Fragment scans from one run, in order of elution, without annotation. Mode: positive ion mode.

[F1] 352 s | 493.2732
strong (>30%): 131.0862 133.1011 491.2321 228.0548 239.1875 333.2561 171.1251 147.1174 201.0331 195.0976 463.2781 119.0847 234.0623 275.1242 145.0493 145.0997 232.1357 267.1180 408.2973 147.0674 97.0271 243.1750 255.1617 257.1830 104.1103 105.0682 149.0971 181.0374

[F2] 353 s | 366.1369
strong (>30%): 195.0976 183.0704 219.0486 264.1273 275.1178 136.1204 131.0892 115.0368 148.0322 179.1091 364.2105 117.0566 191.1039 246.8514 264.0788 279.1569 315.0325 354.1541 364.2644 167.1452 265.0500 295.0979 164.9140 249.7903 335.1848 147.0313 193.0320 250.0892

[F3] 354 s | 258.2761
strong (>30%): 198.9234 117.0673 145.1021 216.9289 133.0997 121.1028 105.0684 120.1017 132.0774 166.0585 234.9471 156.0793 167.8948 168.0986 146.0981 147.1061 105.9462 219.2142 157.1004 201.1405 143.0832 91.0554 124.9951 198.9667 159.1165 63.9909 97.0649 144.0945

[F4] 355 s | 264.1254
strong (>30%): 98.9832 149.0137 92.0792 133.0885 109.0186 127.0328
medium (5-30%): 131.0732 93.0789 97.0279 168.1064 205.1574 156.0351 201.1179 205.0434 262.2426 207.0319 140.1486 227.0271 261.2304 134.9988 221.0303 246.1421 109.1080 201.0784 245.0908 144.0515 158.9941 130.9993

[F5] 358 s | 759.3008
strong (>30%): 321.0471 455.1022 713.3000 322.0433 339.0576 451.1871 714.3401 357.1513 437.0960 728.9468 275.0549 299.0497 457.1160 714.2960 125.0974 291.0363 383.1853 325.0367 535.2587 437.1851
medium (5-30%): 335.0826 197.0848 111.0794 364.0697 438.2033 713.9577 717.0978 293.0502

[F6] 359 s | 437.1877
strong (>30%): 121.1006 218.0899 203.0674 107.0862 175.0043 285.8509 307.0258 133.0012 185.0985 279.1236 361.2007 130.0725 213.9913 254.1217 293.0568 361.2272 234.0229 333.1799 341.0111 172.9982 187.0316 254.9346 276.1322 292.1443 303.1095 337.1737 133.0839 215.0670

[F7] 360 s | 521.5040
strong (>30%): 184.0710 451.4914 442.4781 518.3151 185.0768 229.1553 500.3127 433.4712 480.3679 498.4964 498.9979 325.6551 519.3208 110.1040 309.2478 413.2777 421.1910 479.2474 480.4706 519.3309 489.4821 519.4420 143.0713 404.4976 432.4785 437.1935 227.1230 442.9848

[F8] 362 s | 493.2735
strong (>30%): 184.0706 187.1104 145.1020 196.1192 219.0491 420.4275 170.9986 276.1321 173.1290 220.9296 283.1851 209.1334 258.1032 320.1827 337.8537 433.2570 315.1524 352.1453 107.0862 314.0404 464.3284 142.0731 323.0812 350.9399 477.3121 155.0688 159.1170 170.0551

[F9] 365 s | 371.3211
strong (>30%): 268.2618
medium (5-30%): 269.2659 156.0370 217.1327 364.8488 184.9902 293.0485 131.0869 353.3080 105.0732 195.0698 312.0578 336.1802 267.9254 146.0218 306.8583 270.2664 187.0315 235.0439 268.3002 155.1333 167.0216 356.2923 369.2570 354.9035 258.2759 211.2082 311.1513

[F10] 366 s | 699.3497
strong (>30%): 699.3531
medium (5-30%): 697.3529 154.0840 546.8258 408.1649 573.1817 618.9537 295.1492 403.2453 169.0988 278.0904 419.2124 470.0720 539.2859 145.0506 171.1132 551.2412 673.6142 431.3701 543.2247 634.4045 638.7785 159.1151 301.1463 312.9622 369.2188 437.1970 132.9852

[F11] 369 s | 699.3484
strong (>30%): 699.3530
medium (5-30%): 377.2556 109.1016 285.2158 163.1141 295.1830 201.1628
weak (<5%): 187.0558 189.1633 275.1207 661.2161 178.1273 174.9881 335.1115 149.1019 367.9535 615.8125 450.9796 459.8228 130.0724 244.0509 480.2672 563.9454 133.0998 211.1472 386.1167 566.6855 616.3460

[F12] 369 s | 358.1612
strong (>30%): 277.1404 358.1642 143.0926 258.1478 228.0567 161.0338 293.0531 294.0932 215.0668 159.1199 182.9991 303.0867 131.0013 157.0404 213.1127 321.1270 155.0241 202.0134 289.1376
medium (5-30%): 201.0132 239.1351 289.9504 349.1671 107.0886 170.9988 234.0926 301.0699 318.1770

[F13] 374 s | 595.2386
strong (>30%): 595.2451 536.2784 283.0165 305.0098 507.2424
medium (5-30%): 293.0555 574.2065 225.9846 134.1260 357.0177 507.4904 203.0503 209.1162 338.2380 291.1348 312.0648 352.0670 390.4037 316.2170 332.1489 199.0289 214.9911 294.0593 173.0139 349.1117 422.7161 517.1357 219.0241

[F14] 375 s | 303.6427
strong (>30%): 184.0694 241.0073 240.1367 285.2387 272.0528 198.9756 250.1899 205.0919 284.2849 176.9765 240.0381 124.9973 153.0311 195.1005 240.1002 139.0809 154.9376 201.9543 237.2707 253.9980 113.9932 188.0455 279.1203 112.9914 130.9411 192.9574 208.0010 251.1164

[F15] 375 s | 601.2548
strong (>30%): 601.2613 535.2875 347.1708
medium (5-30%): 315.1597 123.1152 336.6586 343.0283 266.1451 536.2931 137.0998 304.1449 201.0332 417.1366 333.1736 325.2028 353.2036 399.1698 597.3070 202.1806 285.2287 335.2176 351.9700 359.1722 394.6785 415.2809 599.2220 195.1199 281.9874

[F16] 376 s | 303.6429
strong (>30%): 104.1075 240.0970 184.0730 113.0177 157.1007 215.1779 180.0612 123.1107 265.1049 84.9590 123.9868 266.2891 198.9755 227.1830 232.2115 274.0326 112.9873 118.0740 124.9995 284.2948 295.1456 241.1030 253.1104 222.0179 285.1210 154.9375 221.0835 177.1459

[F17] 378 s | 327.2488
strong (>30%): 109.1011 95.0850 133.1022 193.1564 135.1135 177.0293 169.0133 107.0882 123.1152 165.0903 134.1041 187.0641 192.9959 137.0610 120.0842 150.0245 217.1912 163.1091 136.9335 231.0604 119.0861 191.1836 249.1551 125.1264 93.0731 175.1490 286.2951
medium (5-30%): 137.0927

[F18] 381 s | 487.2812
strong (>30%): 487.2874
medium (5-30%): 172.0963 235.1998 137.1441 263.0674 281.1125 361.2690 220.0963 242.2852 341.2024 147.1183 217.2150 230.2505 279.0373 330.2257 422.2664 259.0747 401.1862 179.1172 237.2218 346.6617 266.1432 311.2534 373.2225 384.0824 421.2118 182.0701 359.2968

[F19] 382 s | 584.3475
strong (>30%): 525.2817 526.2884
medium (5-30%): 353.2587 481.2596 104.1108 534.6717 263.2449 135.0543 423.2074 287.3300 394.1764 527.2964 203.1127 283.0378 355.2861 111.0794 304.1865 416.3357 129.0688 382.9089 171.0221 414.2627 561.1702 306.2381 339.1868 200.0861 304.1587 396.2458

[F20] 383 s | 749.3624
strong (>30%): 749.3704
medium (5-30%): 290.1404 283.1214 743.3166 517.0268 576.0966 735.4852 109.1017 516.8594 145.0996 747.3936 383.1619 525.2737 465.0877 555.3807 383.6764 532.2258 711.9918 211.0172 345.0105 153.0529 559.1584 585.2380 618.1068 641.1093 665.9592 407.1800 408.3254

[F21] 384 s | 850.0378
strong (>30%): 807.9987
medium (5-30%): 808.9908 365.1263 123.0776 261.1917 502.8154 569.3280 595.2433 218.8959 503.3734 685.2713 801.0826 520.2996 137.0298 481.3585 601.2502 249.1896 519.3239 568.3359 502.3226 549.2811 596.2435 590.2954 810.0142 97.0275 344.1459 523.2593 685.3703

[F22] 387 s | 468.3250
strong (>30%): 381.2590 104.1056 212.2159 326.1077 384.2770 163.0634 365.2802
medium (5-30%): 286.2467 293.1622 307.0151 382.2609 383.2788 217.0358 251.1320 309.1182 167.0730 409.2470 410.2517 247.1641 233.1497 182.9895 317.1838 351.1823 365.8378 468.3299 266.1429 133.0631 279.0370

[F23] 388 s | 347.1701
strong (>30%): 156.0394 219.1994 275.1428 266.1464 184.0692 107.0574 185.1391 331.1882 147.0312 203.0134 124.0467 138.0943 315.2620 56.9515 291.1449 294.2129 255.1221 319.0725 334.9369 293.0520 302.1452 237.1683 262.1190 192.0901 234.0867 259.1659 97.0295 289.2597

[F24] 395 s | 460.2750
strong (>30%): 417.2356 176.9910 418.2411
medium (5-30%): 210.9624 337.2696 400.2259 242.2830 278.1701 136.9291 405.2206 308.9575 443.2490 286.2044 419.2523 173.1396 266.2850 342.2509 221.1310 422.1763 344.2533 419.1962 158.0724 263.2321 403.0660 292.9342 368.2252 145.9944 124.0512

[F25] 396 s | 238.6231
strong (>30%): 136.9285 154.9415 174.9503 118.9191 134.9456 127.0799 122.1059 146.9541 189.0896
medium (5-30%): 119.0874 122.9695 215.1255 217.0390 107.0492 137.9354 219.0139 230.0029 125.0584 107.0863 142.9833 195.0338 145.9665 93.0674 140.1415 156.9808 219.1376 172.9564 175.0699

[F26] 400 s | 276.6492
strong (>30%): 254.0363 194.9670 272.0443 222.9945 241.0083 184.0663 154.9428 212.9719 192.9579 139.0268 263.0801 116.1045 261.1563 274.2831 202.0390 150.0245 198.9316 149.0228 178.9625 206.9745 219.1022 104.1036 118.9223 123.0798 126.1325 224.1065 159.0473 155.0316

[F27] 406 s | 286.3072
strong (>30%): 136.9304 196.9292 131.0027 118.0297 194.9391 177.0108 284.2041 240.9977 255.9970 99.0396 237.9902 121.1027 104.1083 184.0681 211.0721 222.9935 268.2545 100.9663 214.9397 191.0273 214.9910 246.0420 116.9811 264.0495
medium (5-30%): 127.0327 235.9938 98.9782 170.9132

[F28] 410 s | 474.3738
strong (>30%): 236.1486 474.3758
medium (5-30%): 456.3620 238.1531 144.1019 405.1543 237.1539
weak (<5%): 217.8048 418.3323 468.7650 133.0815 227.0660 428.2874 248.1351 221.2226 387.1494 457.3844 249.1425 313.2679 104.1083 250.1741 423.1785 143.1617 368.1867 409.2148 228.9474 351.1562 375.1704

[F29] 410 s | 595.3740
strong (>30%): 595.3793 509.2629
medium (5-30%): 207.9982 510.2659 491.2524 189.9896 104.1040 184.0763 535.2766 482.3503 389.3043 492.2542 185.1417 592.3958 243.1191 509.3368 105.1160 312.0401 317.2087 391.3165 250.1772 256.1212 177.0267 177.9893 325.1811 390.3087 256.3010 464.1525

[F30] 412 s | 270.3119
strong (>30%): 197.1184 184.0790 112.9436 104.1051 185.0253 99.0456 128.0645 199.0204 243.1285 98.9817 214.1165 171.1055 115.8473 186.0882 242.0590 133.0632 202.0815 112.9881 183.0973 182.1049 185.1174 200.0495 185.0795 186.9199 250.9839
medium (5-30%): 212.9938 265.2930 140.9674

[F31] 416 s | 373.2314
strong (>30%): 245.1251 149.0680 292.0423 115.0091 126.0499 270.1749 371.1757 268.2742 277.0880 325.3356 224.0977 305.1280 135.1135 147.1182 349.2739 147.0790 365.0885 188.0374 331.0471 307.2874 198.0137 110.1061 175.1489 182.9224 231.1816 289.0669 329.2317 119.0874

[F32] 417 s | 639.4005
strong (>30%): 639.4092
medium (5-30%): 270.3197 365.1379 286.3102 374.1420 438.3014 637.3339 576.2403 387.2757 203.1979 397.2490 309.1492 319.9942 340.1810 636.3984 293.1658 314.1464 317.1982 435.8837 622.1219 284.1641 341.1802 373.2647 211.1388 321.0490 519.5012 333.2018 353.0687

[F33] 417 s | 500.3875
strong (>30%): 236.1493
medium (5-30%): 445.2669 483.3807 410.2970 237.1550 113.0643 204.0425 482.3830 260.0704 104.1067 483.4178 106.0732 223.1006 444.2720 255.9781 121.1050 124.0769 228.2374 221.1161 302.0519 137.0952 271.3113 285.1682 438.3949 471.7954 146.9879 162.1118 359.1986

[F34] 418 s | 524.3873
strong (>30%): 236.1494 184.0732 506.3793 341.3079
medium (5-30%): 435.3005 238.1544 354.3037 271.3177 144.0968 285.2808 265.0984 151.9738 400.7394 342.3040 395.4825 136.9297 522.8361 69.9258 173.0259 507.3888 447.2638 106.0465 98.9901 339.3040 445.3212 138.9869 243.0292 195.0642

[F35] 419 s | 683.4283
strong (>30%): 683.4304 512.3105
medium (5-30%): 572.2050 134.1006 145.0517 146.9613 290.1981 259.1178 343.9319 216.0810 179.0051 292.2394 275.7717 621.3176 317.1813 217.1209 351.1786 333.2742 388.2789 395.3152 565.1613 664.3782 291.1551 420.1797 368.3051 374.2510 475.7766 539.2745

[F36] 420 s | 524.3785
strong (>30%): 184.0729 341.3051
medium (5-30%): 185.0816 236.1485 435.3059 342.3073 155.0124 354.3002 271.3128 191.1176 283.1583 124.9981 123.1196 149.0777 187.1431 227.2070 98.8614 106.0697 137.1371 442.7796 231.2107 321.1967 313.2755
weak (<5%): 161.0693 355.3123 111.1171 173.0182 339.9753

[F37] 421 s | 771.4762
strong (>30%): 771.4877
medium (5-30%): 419.1954 131.0710 325.1777 208.1098 255.1222 289.1177 304.0443 347.1509 383.2480 440.3080 431.2627 335.1994 406.2771 504.0618 761.9258 263.2417 387.2640 392.3057 419.3162 441.3068 292.2294 375.2684 569.1765 671.4154 343.1905 399.2589 420.1870

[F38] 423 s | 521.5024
strong (>30%): 184.0738
medium (5-30%): 519.3261 459.2824 154.0889 421.2730 270.3159 341.2999 480.4839 331.9785 442.5369 299.1498 451.4832 423.1666 238.0379 286.3155 368.9627 144.8792 227.1442 498.4874 149.0899 323.2317 335.1229 439.2628 461.7546 506.4285 163.0712 353.2932 366.1161

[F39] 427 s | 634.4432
strong (>30%): 133.0872 165.0917 291.2382 270.3149 247.2024 221.1369 284.3385 347.1991 121.0677 270.2338 211.0954 139.8636 355.2261 358.2373 371.2523 606.9939 463.3340 295.0568 418.3040 573.3913 478.1893 478.3460 104.1083 266.9132 293.1283 321.1702 137.1348 139.1137

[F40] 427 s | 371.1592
strong (>30%): 324.3268 197.1548 258.2875 324.1269 331.9567 123.0821 162.1346 162.9491
medium (5-30%): 147.1134 283.0545 107.0842 111.1193 231.1815 270.3164 299.0430 115.0517 287.1951 125.0619 203.1241 205.1574 211.1330 165.1619 239.1507 309.1044 355.1736 110.0998 121.1006 163.1143

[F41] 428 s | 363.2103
strong (>30%): 363.2099 315.1732 112.0802 239.9054 197.0150 193.0983 272.8905 308.2336 109.1017 125.0018 276.1355 333.2453 136.9344 198.8969 353.9218 143.8604 220.1257 164.1225 196.0747 347.2065 295.1081 312.1598 207.0433 213.0025 245.1344 266.1463 282.1043 296.2371

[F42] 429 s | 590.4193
strong (>30%): 133.0874 291.2305 165.0899 363.2154 247.2040 159.0950 124.0955 479.2214 131.0664 350.2208 248.2386 119.0873 195.1366 292.1749 320.2327 520.9765 531.3310 166.0943 362.9542 267.1604 317.1804 432.6815 123.0777 185.1147 545.2239 197.1073 195.0949 289.2530

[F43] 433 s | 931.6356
strong (>30%): 466.3300 467.3343
medium (5-30%): 468.3415 397.3159 678.2914 566.2687 299.1838 423.2823 449.3269 498.2420 687.2002 579.3112 181.1203 548.2830 560.4485 487.3200 222.0818 465.0618 535.3250 722.0308 344.0609 466.4032 556.8685 490.3167
weak (<5%): 294.3253 465.6715 488.2205 659.3750

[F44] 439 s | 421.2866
strong (>30%): 419.2764 403.2822 404.2879
medium (5-30%): 123.1185 293.1362 419.0085 284.1908 231.0725 313.1839 333.2016 161.1031 180.9838 181.0901 175.1515 299.1255 184.1113 309.1673 329.2157 136.9669 147.0487 251.1257 292.6922 305.1313 385.2610 157.1029 130.0724 169.1505 173.1264

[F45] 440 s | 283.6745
strong (>30%): 210.9665 158.0371 184.0720 200.0128 224.1452 193.9649 147.1157 151.0673 185.0876 98.9742 206.9229 216.9801 237.9425 104.1042 158.0723 95.0827 154.9449 112.1223 192.9621 254.9885 211.1560 256.0097 131.0002 191.0212 237.1878 102.0916 162.9465 171.0324

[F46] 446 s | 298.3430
strong (>30%): 104.1068 118.9201 162.9466 106.1162 139.0361 119.0851 151.1431 281.3090 105.1078 187.0423 246.0450 152.0056 228.9955 257.0872 131.0822 112.9926 116.0315 164.9777 219.0667 125.0195 184.0734 194.9113 114.9961 198.9653 242.9980 139.0056 151.9124 258.8903

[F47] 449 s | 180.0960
strong (>30%): 116.9295 161.0162 121.1027 106.0076 131.0618 142.9784 165.0724 75.0305 98.9742 155.0960 176.0112 163.9848 146.9709 119.0873 105.0017 140.9508 153.0258 157.0180 153.1341 138.9353 103.0529 149.1214
medium (5-30%): 116.9445 103.0670

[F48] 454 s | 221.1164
strong (>30%): 131.0012 112.9914 117.0709 149.0105 103.0550 98.9790 134.0569 180.0266 153.0062 170.9909 181.1339 121.1006 129.0699 107.0863 142.0542 167.0320 131.0860 145.0958 188.1548 106.0015 147.0804 217.0272 217.0800 109.0353 133.0311 157.0406 213.0984 134.1053

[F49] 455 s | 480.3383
strong (>30%): 308.3317 326.3401 309.3309
medium (5-30%): 155.0151 406.3297 104.1075 235.1905 116.0509 353.2333 295.0740 151.1506 184.0749 235.1692 284.1776 213.0607 225.0701 178.0213 239.1754 252.1362 341.1803 255.1190 379.2412 135.1191 233.2228 310.3360 477.3435 337.1482 124.9959

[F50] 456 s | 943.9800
strong (>30%): 341.1785 117.0931 523.8197 315.1984 464.2770 425.3022 461.2028 602.1830 320.2327 259.9163 165.0878 377.2707 319.2433 311.1428 311.2602 707.8221 898.7166 313.1593 551.4011 593.1131 632.1703 309.1603 361.2725 309.2097 310.1270 654.3813 302.2248 551.3544

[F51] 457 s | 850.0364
strong (>30%): 807.9978
medium (5-30%): 419.2649 404.2814 437.2851 375.2860 238.2342 809.0423 549.3837 104.1083 501.3793 808.9932 455.2336 295.0567 358.3501 403.3168 435.2271 789.4304 653.3734 309.1637 438.2886 611.3461 242.9516 453.2737 107.0635 439.2350 294.1514 397.1178 403.2755

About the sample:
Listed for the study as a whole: Acropora, Porites
MS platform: maXis
Sample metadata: method: maXis qTOF positive mode; extract: 70% methanol; setting: Malden island; material: coral or algae tissue disc; transect sample: B
Data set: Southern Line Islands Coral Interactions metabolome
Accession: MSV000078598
